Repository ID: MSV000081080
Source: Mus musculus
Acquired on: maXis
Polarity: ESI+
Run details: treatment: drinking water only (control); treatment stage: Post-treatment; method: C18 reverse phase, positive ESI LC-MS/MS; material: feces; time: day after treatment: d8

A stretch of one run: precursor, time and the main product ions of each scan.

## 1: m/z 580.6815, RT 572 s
- low abundance (<5%): 99.0725, 313.1737, 331.1811, 357.2022, 389.2251, 395.2270, 400.2360, 424.2374, 447.2682, 453.2572, 463.2568, 477.2754, 482.7805, 505.3018, 549.3240, 563.3439
- abundant (>30%): 580.6806

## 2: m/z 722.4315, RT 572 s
- low abundance (<5%): 108.0804, 115.0687, 117.0826, 133.0752, 157.1122, 333.1632, 374.2003, 403.2241, 405.2170, 410.2299, 475.2826, 667.3924, 673.4037, 673.7321, 719.4122, 719.7289, 720.0688
- abundant (>30%): 722.4310

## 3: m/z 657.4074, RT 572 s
- abundant (>30%): 117.0853, 133.0765, 331.1874, 349.1598, 389.2199, 396.2212, 400.2377, 425.2303, 433.2475, 447.2627, 448.2647, 505.3000, 595.3257, 621.3777, 653.3689, 654.0499, 654.3834, 655.3650

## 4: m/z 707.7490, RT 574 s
- low abundance (<5%): 99.0733, 117.0820, 133.0767, 305.1299, 391.2002, 403.2150, 405.2144, 419.2231, 439.2390, 659.0463, 659.3873, 659.7269, 667.3690, 688.0760, 704.7276, 705.0565, 705.3947
- abundant (>30%): 707.7484

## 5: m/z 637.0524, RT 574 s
- abundant (>30%): 117.0817, 186.1081, 319.1476, 375.2018, 389.2186, 402.2233, 403.2188, 409.2316, 435.2212, 438.2480, 447.2592, 461.2550, 461.7560, 490.2705, 609.3397, 634.0396, 634.3696, 635.0325

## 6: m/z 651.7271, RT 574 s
- abundant (>30%): 175.1168, 305.1339, 363.1713, 389.2203, 396.2076, 425.2284, 425.7292, 447.2596, 454.2501, 505.2954, 512.2901, 621.3733, 629.3721, 629.7030, 630.0487, 648.6946, 649.3672, 649.7120

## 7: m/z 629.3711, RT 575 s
- low abundance (<5%): 87.0366, 99.0723, 117.0815, 133.0748, 331.1806, 333.1561, 371.2098, 410.2300, 435.2258, 447.2569, 449.2292, 468.2673, 504.2780, 505.2937, 551.2974, 563.3356, 627.8559
- abundant (>30%): 629.3698

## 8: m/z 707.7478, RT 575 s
- low abundance (<5%): 133.0739, 175.1187, 177.0975, 186.1071, 391.2028, 395.7235, 405.2128, 410.2236, 418.2224, 461.2522, 483.2617, 521.2877, 535.3041, 548.8051, 651.3795, 659.3849, 705.0543
- abundant (>30%): 707.7487

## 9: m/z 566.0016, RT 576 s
- low abundance (<5%): 117.0807, 158.9557, 175.1240, 208.1218, 249.8808, 313.1727, 331.1843, 373.2064, 389.2205, 447.2592, 448.2530, 460.2585, 505.2714, 523.9612, 549.3148, 563.3297
- less abundant (5-30%): 433.2442
- abundant (>30%): 565.9995

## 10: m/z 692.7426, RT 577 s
- low abundance (<5%): 117.0826, 233.1599, 347.1840, 410.2305, 449.2359, 453.2547, 463.2495, 493.2708, 623.3480, 644.0476, 644.3755, 644.7181, 651.3767, 675.3834, 675.6362, 690.0500, 690.3961
- abundant (>30%): 692.7421

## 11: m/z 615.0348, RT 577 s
- low abundance (<5%): 87.0389, 99.0745, 108.0781, 117.0819, 175.1234, 331.1844, 333.1643, 373.2149, 389.2197, 438.2530, 446.2527, 447.2610, 505.2974, 533.3031, 563.3354, 579.3364, 613.0950
- abundant (>30%): 615.0340

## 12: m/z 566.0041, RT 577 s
- low abundance (<5%): 92.8650, 101.0849, 116.0772, 165.1037, 293.1752, 424.7408, 430.2456, 445.2396, 506.2979, 553.3226, 557.9757, 562.3126
- less abundant (5-30%): 184.8707, 389.2278, 402.2262, 419.2280, 563.3266
- abundant (>30%): 566.0033

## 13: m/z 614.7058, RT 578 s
- low abundance (<5%): 133.0792, 175.1237, 313.1780, 331.1852, 351.1942, 371.2217, 389.2278, 390.2309, 405.2173, 446.2547, 447.2623, 475.7721, 505.3018, 507.2819, 563.3395, 579.3360, 612.8560
- abundant (>30%): 614.7056

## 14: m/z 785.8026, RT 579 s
- low abundance (<5%): 99.0748, 175.1202, 188.0915, 403.2217, 421.2144, 469.7537, 505.2714, 692.7453, 693.0800, 695.4159, 708.0833, 708.4179, 732.0828, 737.1227, 737.4462, 741.4321, 745.4205
- abundant (>30%): 785.8019

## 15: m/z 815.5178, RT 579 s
- low abundance (<5%): 117.0848, 175.1234, 233.1622, 313.1809, 389.2289, 447.2683, 505.3100, 563.3480, 621.3912, 679.4212, 737.4614, 756.1291, 756.4589, 756.8002, 770.8049, 771.1301, 771.4686
- abundant (>30%): 815.5190

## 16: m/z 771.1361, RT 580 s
- low abundance (<5%): 117.0877, 133.0779, 271.1417, 445.2458, 469.2646, 482.2862, 513.2905, 621.3815, 678.0853, 678.4085, 692.7515, 717.0944, 722.7721, 727.4408, 768.1039, 768.4357, 769.2344
- abundant (>30%): 771.1361

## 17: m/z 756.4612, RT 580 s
- low abundance (<5%): 89.0572, 177.1024, 235.1428, 359.2038, 410.2332, 454.2634, 476.2673, 477.2763, 505.2716, 665.3907, 695.4160, 702.0858, 707.7649, 708.0992, 725.4297, 753.4404, 754.1160
- abundant (>30%): 756.4613

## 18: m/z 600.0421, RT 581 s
- low abundance (<5%): 115.0702, 117.0847, 175.1256, 233.1597, 313.1920, 331.1920, 361.2016, 366.2103, 389.2365, 409.2442, 419.2443, 447.2747, 448.2848, 467.2859, 477.2847, 505.3075, 563.3522
- abundant (>30%): 600.0412

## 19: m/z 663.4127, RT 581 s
- low abundance (<5%): 117.0870, 133.0814, 175.1257, 255.1435, 361.1971, 363.1828, 389.2330, 409.2424, 432.2484, 433.2561, 482.2900, 491.2968, 563.3495, 609.3565, 614.7126, 615.0491, 661.4047
- abundant (>30%): 663.4131

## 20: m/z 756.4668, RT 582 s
- low abundance (<5%): 133.0790, 177.1053, 313.1866, 391.2114, 440.2503, 463.2731, 476.2751, 483.7787, 490.2943, 505.3094, 527.3021, 537.3055, 556.3212, 678.0913, 703.1003, 707.7665, 708.4395
- abundant (>30%): 756.4679

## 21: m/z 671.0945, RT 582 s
- abundant (>30%): 133.0804, 177.1034, 305.1414, 338.1825, 363.1813, 367.2022, 380.7302, 389.2322, 409.2425, 425.2457, 432.2517, 447.2723, 448.2758, 453.2624, 541.3241, 595.3395, 668.4005, 669.0720

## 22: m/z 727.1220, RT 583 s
- low abundance (<5%): 117.0853, 151.0810, 177.1059, 347.1901, 361.2003, 403.2305, 405.2301, 449.2516, 461.2777, 468.2739, 521.3082, 637.3871, 678.0923, 678.4233, 678.7580, 709.4369, 725.4294
- abundant (>30%): 727.1232

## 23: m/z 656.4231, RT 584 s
- abundant (>30%): 117.0868, 177.1066, 331.1931, 374.2149, 377.2034, 380.2261, 389.2356, 403.2305, 432.2507, 447.2759, 461.2718, 505.3168, 519.3097, 563.3530, 577.3477, 653.7286, 653.8979, 654.4154

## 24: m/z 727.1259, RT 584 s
- low abundance (<5%): 117.0891, 133.0805, 381.2213, 405.2306, 410.2424, 419.2498, 439.2562, 461.2721, 468.2787, 475.2899, 493.2842, 505.3136, 678.0966, 678.4257, 679.0965, 723.4459, 724.4462
- abundant (>30%): 727.1266

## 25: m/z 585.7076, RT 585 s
- low abundance (<5%): 139.0726, 157.1186, 371.2259, 373.2177, 389.2390, 402.2495, 409.2477, 429.2669, 433.2717, 447.2802, 505.3104, 518.3226, 547.8583, 563.3569, 574.3688, 583.8531, 584.1113
- abundant (>30%): 585.7062

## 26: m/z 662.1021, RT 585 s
- abundant (>30%): 117.0871, 175.1236, 374.2130, 375.2206, 389.2390, 403.2354, 432.2556, 435.2403, 447.2759, 505.3184, 563.3574, 564.3607, 609.3575, 621.3946, 658.4083, 658.7434, 659.4111, 660.3890

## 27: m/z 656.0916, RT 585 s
- abundant (>30%): 117.0869, 313.1869, 375.2269, 377.2008, 389.2356, 403.2358, 409.2498, 432.2545, 433.2583, 435.2402, 438.2714, 447.2765, 461.2709, 490.2940, 634.0649, 634.4044, 653.4038, 654.0675

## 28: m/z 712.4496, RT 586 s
- low abundance (<5%): 117.0876, 285.1582, 381.2213, 410.2458, 417.2360, 424.2498, 447.2689, 490.3001, 504.3153, 507.2940, 651.4062, 663.4242, 663.7465, 664.0836, 695.4222, 709.4360, 710.1021
- abundant (>30%): 712.4492

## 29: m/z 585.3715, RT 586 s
- low abundance (<5%): 314.1834, 331.1941, 344.2080, 375.2131, 380.2315, 389.2382, 431.7599, 433.2582, 434.2686, 438.7741, 447.2746, 467.2865, 489.3114, 497.3062, 505.3145, 563.3578
- abundant (>30%): 585.3702

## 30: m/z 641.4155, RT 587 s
- abundant (>30%): 117.0866, 233.1671, 333.1762, 371.2221, 380.2297, 380.7316, 381.2218, 389.2378, 391.2148, 409.2443, 410.2451, 438.2738, 439.2651, 439.7636, 447.2779, 467.2882, 468.2789, 497.2988

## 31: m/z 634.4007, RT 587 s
- low abundance (<5%): 117.0862, 157.1151, 175.1268, 255.1476, 313.1879, 389.2327, 405.2278, 409.2468, 446.2615, 447.2718, 505.3097, 563.3516, 579.3566, 621.3912, 631.3822, 631.6308, 631.8812
- abundant (>30%): 634.3995

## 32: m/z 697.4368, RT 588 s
- low abundance (<5%): 87.0395, 133.0811, 175.1272, 177.1026, 361.2081, 419.2437, 468.2799, 475.7896, 490.2815, 521.3058, 523.2847, 648.7442, 649.0743, 649.4058, 681.4142, 694.7514, 695.0812
- abundant (>30%): 697.4362

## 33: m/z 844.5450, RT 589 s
- low abundance (<5%): 117.0859, 175.1267, 186.1157, 313.1849, 389.2334, 447.2734, 505.3146, 563.3542, 564.3615, 621.3904, 679.4295, 737.4735, 790.1592, 790.4882, 790.8217, 791.1564, 841.5421
- abundant (>30%): 844.5452

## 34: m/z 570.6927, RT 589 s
- low abundance (<5%): 175.1269, 313.1858, 328.2176, 331.1928, 380.2316, 389.2304, 409.2421, 437.2576, 438.2657, 447.2751, 467.2768, 487.2985, 503.3035, 505.3161, 526.3347, 563.3524, 564.3512
- abundant (>30%): 570.6920

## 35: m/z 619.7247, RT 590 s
- low abundance (<5%): 117.0845, 233.1635, 331.1968, 342.7043, 389.2365, 393.9528, 415.9592, 424.2559, 447.2717, 453.2738, 463.2667, 475.9688, 477.9663, 505.3148, 557.9933, 593.3644
- less abundant (5-30%): 539.9809
- abundant (>30%): 619.7234

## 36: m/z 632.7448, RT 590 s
- abundant (>30%): 115.0702, 191.1192, 331.1938, 347.1908, 389.2339, 417.2454, 418.2491, 429.2643, 438.2624, 446.2643, 447.2728, 448.2749, 467.2899, 505.3165, 521.3095, 563.3506, 621.3941, 629.3837

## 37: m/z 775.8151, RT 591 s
- low abundance (<5%): 157.1190, 319.1578, 347.1909, 396.2234, 403.2242, 446.2740, 454.2613, 498.2726, 593.3600, 637.3729, 697.7563, 722.4473, 726.7812, 727.1181, 727.4514, 728.4663, 773.1329
- abundant (>30%): 775.8149

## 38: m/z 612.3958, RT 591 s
- abundant (>30%): 117.0866, 303.1603, 313.1834, 331.1941, 351.2084, 361.2023, 366.2150, 389.2321, 409.2474, 409.7554, 419.2425, 424.2532, 447.2742, 453.2712, 477.2838, 505.3100, 506.3234, 609.7041

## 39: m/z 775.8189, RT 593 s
- low abundance (<5%): 133.0797, 151.0781, 347.1941, 366.2158, 447.2734, 462.2606, 489.2982, 504.2889, 505.2932, 549.3307, 651.4026, 695.4285, 712.7809, 726.7888, 727.4503, 729.1107, 732.1264
- abundant (>30%): 775.8188

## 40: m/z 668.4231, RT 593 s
- low abundance (<5%): 108.0811, 117.0860, 175.1254, 331.1913, 389.2380, 395.2322, 424.2596, 439.2545, 447.2694, 477.2822, 505.3183, 535.3297, 619.7275, 620.0523, 620.3927, 621.3923, 665.7344
- abundant (>30%): 668.4224

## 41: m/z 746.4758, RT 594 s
- low abundance (<5%): 117.0885, 133.0822, 165.0945, 177.1085, 233.1660, 352.2004, 410.2447, 519.3163, 526.3265, 623.3833, 681.4209, 683.1013, 697.4476, 697.7828, 698.1172, 698.4442, 739.4600
- abundant (>30%): 746.4775

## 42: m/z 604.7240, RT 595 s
- low abundance (<5%): 115.0714, 117.0893, 175.1279, 215.1375, 351.2195, 375.2210, 389.2385, 402.2458, 430.2640, 433.2625, 447.2827, 491.3089, 505.3203, 549.3470, 563.3635
- abundant (>30%): 604.7236

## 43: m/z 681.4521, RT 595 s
- abundant (>30%): 233.1697, 377.2032, 380.2324, 389.2385, 403.2336, 432.7595, 447.2787, 448.2813, 461.2794, 490.2973, 505.3189, 563.3597, 621.3949, 667.4085, 677.7606, 678.0987, 678.4257, 679.4439

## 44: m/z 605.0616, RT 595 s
- low abundance (<5%): 108.0867, 117.0900, 175.1259, 186.1199, 255.1467, 389.2402, 402.7538, 431.2744, 433.2689, 447.2880, 460.2896, 461.2931, 467.7993, 491.3059, 505.3247, 549.3455, 603.4078
- abundant (>30%): 605.0627

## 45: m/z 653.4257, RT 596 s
- low abundance (<5%): 108.0828, 115.0725, 117.0867, 133.0816, 175.1294, 347.1938, 375.2237, 389.2410, 391.2220, 405.2360, 447.2806, 463.2722, 475.2973, 505.3234, 563.3668, 621.4039, 622.4146
- abundant (>30%): 653.4236

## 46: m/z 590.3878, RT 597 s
- low abundance (<5%): 108.0862, 117.0866, 157.1189, 175.1308, 313.1920, 380.2355, 389.2404, 409.2563, 433.2635, 447.2835, 448.2894, 467.2917, 496.8195, 505.3251, 524.8376, 563.3658, 564.3660
- abundant (>30%): 590.3862

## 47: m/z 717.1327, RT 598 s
- low abundance (<5%): 175.1284, 313.1890, 361.2129, 377.2064, 380.2330, 388.2371, 389.2421, 419.2551, 446.2721, 477.2925, 668.1044, 668.4339, 668.7667, 669.1013, 709.4564, 714.4498, 715.4359
- abundant (>30%): 717.1323

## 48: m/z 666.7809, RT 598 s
- abundant (>30%): 175.1288, 333.1796, 351.2106, 381.2287, 389.2407, 391.2222, 410.2447, 410.7482, 439.2672, 447.2842, 497.3111, 497.8154, 505.3245, 526.3343, 563.3652, 621.4034, 663.4239, 663.7582

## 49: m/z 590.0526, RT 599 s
- low abundance (<5%): 117.0896, 233.1667, 331.2010, 342.2060, 371.2285, 375.2287, 389.2447, 390.2491, 409.2693, 409.7594, 447.2801, 467.2928, 505.3265, 563.3690, 564.3752, 587.3585, 587.6103
- abundant (>30%): 590.0527

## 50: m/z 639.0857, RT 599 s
- low abundance (<5%): 108.0827, 117.0869, 173.0753, 233.1692, 313.1895, 361.2141, 366.2163, 371.2328, 419.2516, 438.7806, 447.2808, 482.3008, 505.3269, 535.3275, 563.3618, 593.3698, 621.4066
- abundant (>30%): 639.0837

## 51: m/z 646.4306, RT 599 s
- abundant (>30%): 117.0879, 359.2129, 388.2357, 389.2411, 405.2379, 409.2567, 417.2560, 417.7628, 438.2768, 438.7839, 446.2744, 447.2816, 463.2745, 467.2956, 475.2922, 504.3156, 505.3257, 562.3586

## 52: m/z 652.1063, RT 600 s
- abundant (>30%): 117.0879, 133.0840, 233.1716, 289.1549, 313.1909, 389.2430, 405.2374, 409.2553, 417.2555, 438.2773, 446.2747, 447.2821, 496.3161, 504.3193, 505.3197, 621.4050, 637.4032, 649.0867

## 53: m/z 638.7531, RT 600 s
- low abundance (<5%): 108.0837, 117.0893, 233.1693, 366.2254, 371.2359, 389.2448, 409.2547, 419.2515, 447.2864, 467.2926, 477.2917, 482.3035, 505.3203, 563.3657, 621.4088, 635.4120, 635.6414
- abundant (>30%): 638.7531

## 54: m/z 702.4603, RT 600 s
- low abundance (<5%): 117.0881, 133.0849, 347.1958, 361.2093, 388.2333, 405.2380, 424.2691, 461.2933, 475.2993, 477.2935, 505.3190, 535.3383, 653.4269, 653.7625, 654.0962, 654.4296, 682.9315
- abundant (>30%): 702.4592

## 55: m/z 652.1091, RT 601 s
- abundant (>30%): 347.1960, 380.2350, 389.2424, 409.2598, 417.2582, 438.2787, 447.2850, 467.3038, 475.2949, 505.3264, 521.3196, 579.3622, 621.4077, 637.4014, 648.7516, 649.0847, 649.4083, 649.9114

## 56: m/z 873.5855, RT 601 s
- low abundance (<5%): 117.0914, 157.0988, 186.1199, 215.1413, 244.1563, 313.1848, 331.2051, 389.2425, 447.2839, 505.3206, 564.3669, 621.4087, 679.4469, 680.4417, 737.4999, 795.5224, 819.1846
- abundant (>30%): 873.5880

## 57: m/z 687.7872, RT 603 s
- low abundance (<5%): 115.0745, 117.0899, 175.1284, 361.2158, 366.2319, 402.2489, 419.2541, 431.2780, 446.2660, 447.2842, 463.2801, 475.2962, 639.0914, 639.4219, 639.7579, 668.1058, 671.4314
- abundant (>30%): 687.7851

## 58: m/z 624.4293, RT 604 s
- low abundance (<5%): 108.0852, 117.0912, 289.9473, 409.2715, 431.2794, 475.9975, 477.9944, 505.3385, 558.0217, 563.3796, 607.4132
- less abundant (5-30%): 540.0098
- abundant (>30%): 622.0357, 624.4276

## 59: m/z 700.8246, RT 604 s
- abundant (>30%): 117.0929, 175.1338, 389.2525, 403.2525, 409.2698, 432.2761, 435.2576, 447.2955, 461.2958, 490.3159, 505.3351, 563.3848, 653.4340, 653.7759, 679.4658, 697.1309, 697.4658, 697.8027

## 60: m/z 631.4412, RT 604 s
- abundant (>30%): 117.0924, 158.9664, 175.1325, 361.2196, 380.2473, 389.2544, 395.2529, 409.2664, 419.2649, 424.7779, 438.2909, 438.7908, 447.2986, 453.2955, 467.3105, 477.3043, 482.3171, 505.3395
